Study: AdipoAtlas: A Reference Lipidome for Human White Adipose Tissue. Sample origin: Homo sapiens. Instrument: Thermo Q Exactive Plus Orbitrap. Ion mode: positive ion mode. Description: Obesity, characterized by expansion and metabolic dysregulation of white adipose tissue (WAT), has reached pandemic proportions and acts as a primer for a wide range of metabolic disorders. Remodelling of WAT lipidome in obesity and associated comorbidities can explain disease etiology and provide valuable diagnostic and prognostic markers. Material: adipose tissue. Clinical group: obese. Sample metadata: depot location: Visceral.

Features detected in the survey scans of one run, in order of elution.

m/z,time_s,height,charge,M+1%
753.642,1026,1.1e6,1,60
776.096,1026,9.6e5,-,-
125.000,1026,9.3e5,-,-
257.211,1026,7.8e5,-,-
680.480,1027,5.8e6,1,45
718.564,1027,1.5e6,-,-
685.435,1027,9.5e5,1,53
844.585,1027,6.9e5,-,-
188.401,1027,6.6e5,-,-
766.610,1027,6.2e5,-,-
784.621,1027,6.1e5,-,-
751.600,1027,5.8e5,-,-
522.524,1028,3.3e6,-,-
722.560,1028,1.2e6,1,20
791.081,1028,9.4e5,1,39
784.547,1028,5.4e5,-,-
141.000,1029,4.1e6,-,-
313.273,1029,6.1e5,1,27
717.562,1030,5.5e6,-,-
523.528,1030,1.3e6,1,21
311.258,1030,1.3e6,-,-
283.227,1030,6.1e5,1,25
144.982,1030,5.6e6,-,-
739.543,1031,5.2e5,-,-
118.065,1032,2.1e6,-,-
141.000,1032,4.6e6,-,-
782.076,1032,5.4e5,1,52
214.095,1033,1.4e6,-,-
214.084,1033,1.2e6,-,-
807.570,1034,3.3e6,-,-
146.980,1034,3.0e6,-,-
768.551,1034,1.4e6,-,-
738.541,1034,9.3e5,-,-
874.553,1034,8.7e5,-,-
804.530,1034,7.1e5,-,-
548.540,1034,5.8e5,1,38
856.543,1034,5.6e5,-,-
146.980,1035,3.0e6,-,-
814.571,1035,2.1e6,1,48
149.023,1035,1.8e6,-,-
